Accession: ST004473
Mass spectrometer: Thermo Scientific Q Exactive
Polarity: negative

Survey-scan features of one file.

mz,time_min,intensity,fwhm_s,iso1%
236.045,7.21,2.3e5,13,-
148.040,7.21,2.1e5,67,14
150.886,7.21,2.0e5,17,-
85.029,7.21,1.9e5,153,-
143.071,7.21,1.8e5,93,-
223.029,7.21,1.3e5,10,-
225.026,7.21,1.3e5,9,-
132.900,7.21,1.2e5,16,-
210.842,7.21,1.2e5,14,-
187.039,7.21,1.1e5,11,-
74.962,7.21,1.1e5,64,-
86.025,7.21,9.2e4,125,-
152.035,7.21,9.2e4,95,-
175.001,7.21,8.9e4,14,-
137.892,7.21,7.2e4,17,-
194.046,7.21,6.7e4,11,-
314.905,7.21,6.5e4,13,-
163.840,7.21,6.2e4,11,-
326.760,7.21,6.2e4,10,-
227.023,7.21,5.3e4,7,-
246.913,7.21,4.6e4,10,-
173.045,7.21,4.4e4,10,-
81.046,7.21,4.3e4,52,-
167.996,7.21,4.2e4,7,-
226.014,7.21,4.1e4,6,-
138.020,7.23,2.8e5,74,-
268.801,7.23,2.1e5,13,-
389.291,7.23,2.0e5,122,-
205.050,7.23,1.8e5,19,-
312.908,7.23,1.6e5,16,-
220.031,7.23,1.5e5,13,-
134.036,7.23,8.8e4,62,-
94.030,7.23,8.7e4,43,-
212.839,7.23,6.6e4,11,-
72.993,7.23,6.4e4,77,-
118.030,7.23,6.3e4,98,-
182.057,7.23,6.0e4,38,-
114.056,7.23,4.7e4,14,-
304.872,7.23,4.7e4,10,-
328.757,7.23,4.5e4,10,-
272.795,7.23,4.4e4,13,-
96.009,7.23,4.2e4,83,-
187.061,7.23,3.8e4,13,-
227.202,7.26,2.2e5,281,-
250.981,7.26,1.6e5,17,-
263.063,7.26,1.4e5,12,-
270.798,7.26,1.4e5,14,-
266.804,7.26,1.3e5,13,-
122.025,7.26,8.5e4,45,-
189.861,7.26,7.8e4,11,-
252.979,7.26,6.8e4,17,-
213.052,7.26,5.8e4,27,-
172.088,7.26,4.8e4,32,-
211.036,7.26,4.6e4,30,-
215.010,7.26,4.5e4,45,-
191.859,7.26,4.4e4,7,-
265.060,7.26,3.9e4,9,-
228.026,7.26,3.8e4,39,-
243.082,7.28,3.2e5,35,-
85.999,7.28,1.5e5,117,-
71.013,7.28,1.2e5,107,-
94.005,7.28,9.7e4,115,-
82.030,7.28,6.5e4,74,-
106.041,7.31,3.5e5,17,-
109.041,7.31,8.1e4,121,-
79.939,7.31,7.6e4,13,-
183.069,7.31,4.0e4,51,-
76.959,7.31,3.9e4,48,-
94.951,7.33,5.2e4,28,-
136.991,7.33,5.0e4,114,-
120.987,7.33,3.9e4,30,-
306.058,7.35,2.2e5,9,-
235.072,7.35,1.9e5,9,-
96.977,7.35,1.2e5,75,-
250.835,7.35,5.6e4,17,-
303.083,7.35,4.8e4,7,-
286.912,7.35,4.7e4,23,-
151.062,7.35,4.3e4,29,-
248.838,7.35,4.0e4,16,-
246.056,7.38,3.1e5,41,-
111.020,7.38,1.7e5,143,-
89.043,7.38,1.4e5,35,-
141.092,7.38,7.0e4,122,-
321.103,7.38,5.6e4,7,-
110.025,7.38,5.6e4,35,-
98.061,7.40,2.7e5,13,-
115.070,7.40,2.2e5,361,-
390.294,7.40,4.6e4,62,-
171.139,7.43,4.0e5,358,-
119.947,7.43,3.7e5,67,-
256.851,7.43,6.0e4,25,-
258.848,7.43,5.3e4,23,-
132.920,7.43,4.1e4,26,-
357.136,7.43,3.9e4,6,-
302.066,7.45,1.4e5,9,-
326.111,7.45,1.0e5,9,-
95.010,7.45,5.3e4,32,-
304.063,7.45,5.0e4,6,-
157.077,7.45,3.8e4,17,-
121.944,7.48,1.4e5,57,-
186.104,7.48,7.1e4,118,-
159.066,7.48,5.7e4,13,-
219.175,7.50,2.2e5,105,-
235.954,7.50,9.9e4,67,-
261.067,7.50,8.3e4,30,-
200.889,7.52,6.7e4,41,-
112.052,7.55,4.1e5,42,-
218.093,7.55,1.8e5,61,-
140.963,7.55,1.2e5,30,-
156.001,7.55,1.1e5,117,-
198.892,7.55,1.1e5,38,-
156.998,7.55,7.4e4,115,-
151.061,7.55,5.7e4,52,-
234.981,7.55,5.5e4,121,-
240.882,7.55,5.3e4,48,-
227.005,7.55,4.2e4,114,-
176.984,7.57,1.3e5,35,-
238.885,7.60,6.5e4,42,-
145.050,7.60,5.8e4,7,-
88.997,7.60,4.0e4,38,-
176.002,7.62,9.4e4,13,-
304.857,7.62,3.9e4,48,-
165.050,7.62,3.8e4,64,-
231.135,7.65,3.9e4,13,-
141.070,7.67,1.2e5,23,-
182.923,7.67,4.8e4,54,-
114.031,7.72,7.2e4,9,-
97.004,7.72,6.8e4,9,-
134.973,7.72,4.4e4,60,-
113.055,7.74,9.3e4,271,-
255.089,7.74,5.1e4,7,-
95.010,7.74,4.8e4,9,-
214.995,7.74,4.8e4,10,-
165.019,7.74,4.0e4,93,-
185.043,7.77,8.8e4,12,-
156.005,7.77,4.5e4,119,-
112.052,7.79,3.9e5,54,-
126.905,7.82,3.5e5,18,-
103.006,7.82,8.8e4,10,-
103.073,7.82,8.0e4,7,-
145.050,7.82,6.2e4,38,-
313.098,7.84,6.7e4,10,-
100.986,7.84,3.9e4,73,-
359.152,7.89,1.1e5,10,20
156.965,7.89,7.8e4,54,-
307.112,7.91,5.8e4,12,-
286.891,7.91,5.7e4,47,-
262.929,7.91,4.8e4,68,-
205.098,7.94,4.3e5,9,12
281.108,7.94,5.9e4,16,-
235.072,7.96,7.9e4,12,-
163.082,7.96,5.5e4,20,-
244.109,7.96,3.9e4,7,-
141.070,7.99,1.2e5,9,-
246.898,7.99,9.3e4,49,-
210.041,7.99,4.2e4,15,-
180.926,8.01,1.3e5,51,-
140.963,8.04,1.4e5,6,-
94.951,8.04,4.9e4,44,-
222.937,8.06,7.5e4,68,-
142.996,8.06,5.0e4,87,-
101.981,8.08,5.9e4,65,-
218.006,8.21,1.2e5,36,-
259.113,8.23,1.0e5,14,-
194.046,8.25,1.7e5,11,-
132.045,8.25,6.0e4,16,-
368.032,8.25,4.1e4,16,-
303.081,8.28,2.6e5,10,10
276.062,8.28,2.4e5,10,11
321.081,8.28,6.9e4,11,-
88.040,8.30,4.1e5,11,-
105.989,8.30,3.5e5,102,-
322.077,8.30,3.2e5,10,8
240.085,8.30,2.4e5,11,-
219.101,8.30,1.8e5,9,-
322.088,8.30,1.6e5,13,-
244.100,8.30,1.3e5,9,-
445.200,8.30,1.2e5,7,-
459.196,8.30,1.1e5,7,-
153.103,8.30,9.3e4,9,-
298.044,8.30,8.9e4,13,-
382.110,8.30,8.1e4,14,-
364.124,8.30,8.0e4,11,-
320.026,8.30,7.3e4,10,-
318.029,8.30,6.7e4,9,-
99.045,8.30,5.1e4,88,-
346.050,8.30,4.4e4,13,-
262.067,8.30,3.9e4,11,-
218.207,8.35,3.6e5,11,-
127.001,8.35,1.5e5,97,-
181.073,8.37,1.7e5,9,-
336.136,8.39,8.6e4,14,-
140.963,8.44,1.7e5,13,-
240.964,8.44,4.8e4,33,-
305.018,8.44,3.8e4,12,-
286.974,8.47,5.5e4,46,-
236.992,8.47,5.4e4,51,-
283.029,8.47,4.5e4,29,-
204.971,8.49,2.0e5,52,-
228.932,8.49,1.4e5,20,-
246.981,8.49,1.0e5,45,-
90.971,8.49,9.3e4,43,-
139.015,8.49,6.3e4,14,-
280.957,8.49,4.5e4,35,-
162.960,8.52,1.8e5,57,-
223.020,8.52,1.5e5,75,-
143.991,8.52,1.2e5,46,-
188.939,8.52,9.9e4,52,-
270.943,8.52,9.1e4,52,-
159.015,8.52,5.4e4,57,-
294.904,8.52,4.8e4,17,-
152.996,8.54,2.2e5,10,-
141.070,8.56,1.5e5,12,-
123.989,8.56,7.1e4,70,-
225.064,8.59,2.3e5,6,-
185.155,8.61,9.7e4,266,-
183.005,8.61,8.8e4,117,-
142.066,8.64,3.1e5,6,-
203.176,8.64,1.8e5,15,-
141.071,8.64,1.6e5,31,-
160.062,8.64,1.6e5,16,-
307.068,8.64,1.1e5,20,-
72.009,8.64,9.9e4,8,-
159.093,8.64,6.8e4,13,-
166.062,8.64,5.8e4,38,-
331.029,8.64,5.3e4,7,-
283.023,8.64,5.3e4,8,-
285.086,8.66,4.4e5,17,16
116.929,8.66,3.2e5,45,-
204.079,8.66,1.5e5,14,-
278.000,8.66,5.7e4,18,-
299.070,8.66,5.6e4,7,-
263.038,8.66,5.6e4,15,-
226.068,8.66,5.2e4,13,-
189.077,8.66,5.0e4,10,-
125.036,8.66,4.9e4,111,-
105.979,8.66,4.6e4,31,-
163.064,8.66,3.9e4,15,-
407.172,8.66,3.9e4,10,-
222.030,8.68,3.4e5,17,-
249.049,8.68,3.3e5,21,12
199.170,8.68,3.1e5,357,-
125.900,8.68,2.6e5,25,-
261.041,8.68,2.0e5,11,-
140.964,8.68,1.7e5,23,-
262.049,8.68,1.1e5,18,-
158.061,8.68,9.8e4,27,-
412.126,8.68,9.4e4,14,-
429.154,8.68,9.2e4,10,-
288.060,8.68,7.6e4,17,-
282.008,8.68,7.6e4,15,-
379.045,8.68,7.5e4,14,-
232.069,8.68,7.4e4,21,-
130.066,8.68,7.2e4,8,-
338.037,8.68,6.4e4,14,-
323.064,8.68,5.6e4,17,-
186.056,8.68,4.5e4,13,-
117.929,8.68,4.0e4,53,-
260.059,8.71,3.8e5,17,16
118.066,8.71,3.1e5,14,15
142.066,8.71,3.0e5,8,-
390.144,8.71,3.0e5,11,24
368.162,8.71,2.1e5,11,23
130.051,8.71,1.9e5,21,-
146.061,8.71,1.2e5,17,-
328.078,8.71,1.2e5,20,-
550.149,8.71,1.1e5,11,-
238.040,8.71,1.0e5,23,-
484.102,8.71,8.5e4,11,-
538.193,8.71,7.7e4,10,-
577.204,8.71,6.9e4,10,-
341.031,8.71,6.6e4,13,-
205.050,8.71,6.3e4,20,-
433.135,8.71,6.1e4,14,-
200.048,8.71,6.0e4,14,-
158.939,8.71,5.8e4,21,-
219.077,8.71,5.5e4,17,-
157.077,8.71,5.0e4,17,-
449.084,8.71,4.9e4,15,-
99.926,8.71,4.8e4,23,-
134.025,8.71,4.6e4,115,-
175.061,8.71,4.1e4,8,-
329.151,8.73,3.9e5,11,20
119.050,8.73,3.3e5,17,-
256.236,8.73,3.0e5,187,-
171.103,8.73,2.2e5,197,-
248.054,8.73,2.1e5,18,-
280.050,8.73,1.5e5,20,-
159.086,8.73,1.4e5,27,-
136.863,8.73,1.3e5,35,-
385.070,8.73,1.1e5,13,-
224.027,8.73,1.1e5,18,-
302.106,8.73,1.0e5,8,-
391.125,8.73,1.0e5,14,-
145.050,8.73,9.6e4,38,-
127.897,8.73,9.5e4,27,-
218.093,8.73,9.2e4,66,-
385.108,8.73,7.4e4,15,-
427.118,8.73,7.2e4,7,-
344.026,8.73,6.4e4,17,-
172.142,8.73,6.0e4,108,-
100.004,8.73,6.0e4,122,-
228.205,8.73,5.7e4,17,-
387.066,8.73,5.5e4,7,-
180.067,8.73,5.2e4,36,-
409.091,8.73,5.1e4,6,-
134.865,8.75,2.8e5,23,-
134.866,8.75,1.9e5,21,-
306.083,8.75,1.8e5,21,-
72.009,8.75,1.8e5,11,-
95.025,8.75,1.2e5,263,-
117.056,8.75,1.0e5,106,-
203.173,8.75,8.7e4,17,-
457.097,8.75,7.4e4,15,-
114.936,8.75,6.1e4,24,-
239.059,8.75,5.7e4,15,-
250.145,8.75,4.7e4,122,-
162.056,8.75,4.7e4,31,-
197.020,8.75,4.6e4,115,-
367.106,8.75,4.4e4,7,-
112.052,8.78,3.9e5,21,-
322.061,8.78,3.2e5,18,-
146.046,8.78,2.8e5,11,-
253.033,8.78,1.7e5,23,-
280.012,8.78,1.7e5,17,-
151.040,8.78,1.2e5,277,-
147.101,8.78,9.3e4,13,-
114.020,8.78,8.7e4,155,-
102.020,8.78,8.3e4,27,-
202.988,8.78,5.4e4,30,-
467.111,8.78,4.7e4,15,-
160.936,8.78,4.6e4,18,-
80.917,8.78,4.6e4,28,-
327.995,8.78,4.4e4,30,-
132.868,8.80,4.4e5,21,-
125.899,8.80,1.8e5,21,-
286.067,8.80,1.8e5,20,-
135.971,8.80,1.6e5,37,-
248.973,8.80,8.4e4,118,-
141.056,8.80,6.1e4,16,-
146.989,8.80,6.1e4,8,-
158.989,8.80,5.0e4,18,-
582.199,8.80,4.5e4,8,-
124.040,8.80,4.2e4,30,-
168.030,8.80,4.0e4,56,-
262.023,8.80,3.9e4,14,-
126.905,8.82,4.5e5,94,-
189.070,8.82,1.6e5,10,-
352.039,8.82,6.8e4,18,-
185.118,8.82,6.8e4,28,-
362.054,8.82,6.1e4,20,-
97.029,8.82,4.9e4,51,-
155.108,8.82,4.8e4,118,-
404.064,8.82,3.8e4,20,-
160.062,8.82,3.8e4,10,-
149.061,8.82,3.8e4,114,-
101.061,8.85,3.7e5,38,-
116.035,8.85,3.0e5,11,-
130.060,8.85,1.4e5,117,-
310.029,8.85,1.0e5,27,-
233.057,8.85,8.3e4,17,-
183.102,8.85,7.5e4,120,-
136.862,8.85,5.1e4,27,-
166.072,8.85,4.3e4,6,-
137.035,8.87,1.3e5,32,-
128.045,8.87,7.5e4,121,-
196.073,8.87,7.5e4,124,-
260.083,8.87,6.9e4,17,-
93.046,8.87,5.2e4,11,-
216.902,8.87,4.0e4,11,-
217.105,8.87,3.8e4,31,-
112.986,8.89,3.1e5,120,-
72.009,8.89,9.5e4,13,-
99.047,8.89,5.7e4,146,-
216.901,8.89,4.0e4,31,-
388.087,8.89,4.0e4,10,-
220.996,8.92,8.8e4,54,-
256.995,8.94,6.8e4,20,-
299.006,8.94,6.4e4,24,-
122.033,8.97,2.2e5,358,-
132.982,8.97,1.8e5,20,-
228.932,8.97,8.1e4,11,-
376.000,8.97,4.0e4,17,-
116.043,8.97,3.9e4,119,-
204.970,8.99,1.7e5,16,-
115.007,8.99,7.3e4,122,-
188.939,8.99,7.2e4,14,-
148.952,8.99,5.8e4,115,-
236.992,8.99,4.5e4,21,-
222.937,8.99,4.1e4,13,-
140.963,9.01,1.7e5,14,-
246.981,9.01,1.0e5,18,-
235.974,9.01,6.8e4,50,-
190.051,9.01,6.7e4,10,-
207.077,9.01,4.7e4,16,-
120.987,9.01,4.1e4,57,-
242.078,9.04,1.9e5,13,-
241.217,9.04,1.4e5,180,-
159.015,9.04,6.5e4,18,-
302.099,9.04,4.1e4,8,-
